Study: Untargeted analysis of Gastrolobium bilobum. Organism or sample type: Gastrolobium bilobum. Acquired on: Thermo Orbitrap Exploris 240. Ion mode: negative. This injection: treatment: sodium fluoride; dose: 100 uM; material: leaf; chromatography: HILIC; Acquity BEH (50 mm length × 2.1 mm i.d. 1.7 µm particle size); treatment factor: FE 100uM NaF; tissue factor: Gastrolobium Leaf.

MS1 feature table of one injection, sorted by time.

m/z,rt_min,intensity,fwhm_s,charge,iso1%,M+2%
310.0781,2.03,1.6e5,1,-,-,-
173.0094,2.03,1.4e5,1,-,-,-
290.0858,2.03,1.0e5,1,-,-,-
246.0596,2.03,9.0e4,1,-,-,-
337.0341,2.03,8.3e4,1,-,-,-
292.0676,2.03,7.9e4,1,-,-,-
457.9883,2.03,7.2e4,1,-,-,-
312.1300,2.03,6.6e4,1,-,-,-
395.0660,2.03,6.5e4,1,-,-,-
309.0828,2.03,6.1e4,2,-,-,-
215.9495,2.03,5.9e4,1,-,-,-
217.9471,2.03,5.5e4,1,-,-,-
164.0647,2.03,5.3e4,1,-,-,-
186.9342,2.03,5.2e4,1,-,-,-
173.0931,2.03,5.1e4,1,-,-,-
477.1823,2.03,5.1e4,1,-,-,-
210.0700,2.03,1.6e5,3,1,22,-
390.0009,2.03,1.3e5,1,-,-,-
226.9964,2.03,1.3e5,4,-,-,-
217.9759,2.03,9.0e4,1,-,-,-
195.0332,2.03,8.7e4,0,-,-,-
332.0964,2.03,7.6e4,1,-,-,-
304.9849,2.03,5.6e4,1,-,-,-
372.0215,2.03,5.6e4,1,-,-,-
111.0087,2.03,5.5e4,2,-,-,-
263.9811,2.03,5.4e4,1,-,-,-
371.1197,2.03,1.7e5,1,-,-,-
68.9958,2.03,1.5e5,5,-,-,-
182.9801,2.03,7.6e4,3,-,-,-
353.9508,2.03,6.7e4,1,-,-,-
388.1459,2.03,6.2e4,1,-,-,-
236.8304,2.03,5.9e4,2,-,-,-
269.0879,2.03,2.7e5,1,-,-,-
367.9065,2.04,2.6e5,6,-,-,-
332.0840,2.04,6.5e4,1,-,-,-
182.0570,2.04,5.9e4,1,-,-,-
217.0829,2.04,2.8e5,1,-,-,-
146.9660,2.04,2.6e5,2,-,-,-
135.0299,2.04,2.2e5,4,-,-,-
239.0655,2.04,1.1e5,1,-,-,-
294.0443,2.04,5.6e4,3,-,-,-
227.0539,2.04,5.3e4,1,-,-,-
462.8783,2.04,5.1e4,2,-,-,-
197.9632,2.04,1.7e5,2,-,-,-
220.0075,2.04,7.3e4,2,-,-,-
271.0685,2.04,6.8e4,1,-,-,-
307.0524,2.04,5.8e4,1,-,-,-
366.0221,2.05,1.3e5,1,-,-,-
412.0278,2.05,7.7e4,1,-,-,-
394.8907,2.05,1.8e5,2,-,-,-
332.9218,2.05,5.1e4,1,-,-,-
174.9561,2.05,7.0e4,7,-,-,-
259.0436,2.05,5.3e5,2,1,11,-
258.9159,2.05,1.4e5,2,-,-,-
276.0337,2.06,5.4e5,2,-,-,-
327.0311,2.06,1.2e5,2,-,-,-
225.0616,2.06,9.3e4,1,-,-,-
321.0829,2.06,5.9e4,2,-,-,-
182.9992,2.06,7.7e4,4,-,-,-
342.0742,2.06,1.8e5,1,-,-,-
359.1194,2.06,8.0e4,1,-,-,-
410.0620,2.06,6.4e4,1,-,-,-
591.0765,2.06,6.2e4,2,-,-,-
300.9203,2.07,8.1e4,5,-,-,-
184.9928,2.07,6.4e4,10,-,-,-
509.0211,2.07,8.6e4,2,-,-,-
460.1673,2.07,5.8e4,2,-,-,-
472.0918,2.07,5.8e4,2,-,-,-
430.1204,2.07,5.5e4,1,-,-,-
185.9474,2.07,5.3e4,1,-,-,-
477.1461,2.07,5.6e5,1,1,24,-
447.1356,2.07,4.8e5,1,1,19,-
533.1361,2.07,3.3e5,1,1,21,-
50.5672,2.07,1.9e5,1,-,-,-
642.0353,2.07,1.8e5,1,-,-,-
550.0243,2.07,1.5e5,1,-,-,-
59.2418,2.07,9.8e4,1,-,-,-
436.0314,2.07,9.1e4,1,-,-,-
322.0989,2.07,8.4e4,1,-,-,-
475.1668,2.07,8.0e4,1,-,-,-
459.0450,2.07,6.3e4,1,-,-,-
415.1094,2.07,6.2e4,1,-,-,-
157.9314,2.07,5.6e4,1,-,-,-
417.1254,2.07,5.4e4,1,-,-,-
521.1724,2.08,5.3e5,1,1,24,-
505.0989,2.08,4.6e5,1,1,22,-
506.1806,2.08,1.0e5,2,-,-,-
349.8672,2.08,7.6e4,2,-,-,-
504.0188,2.08,5.4e4,1,-,-,-
203.9368,2.08,5.2e4,1,-,-,-
683.2247,2.08,3.3e5,1,1,27,-
482.0369,2.08,1.9e5,1,-,-,-
729.2302,2.08,1.9e5,1,1,23,-
400.0920,2.08,1.8e5,1,-,-,-
429.1254,2.08,6.3e4,1,-,-,-
523.0891,2.08,2.3e5,2,-,-,-
431.1406,2.08,1.8e5,1,-,-,-
441.0339,2.08,1.4e5,1,-,-,-
461.1515,2.08,7.6e4,1,-,-,-
469.1176,2.08,3.9e5,1,1,19,-
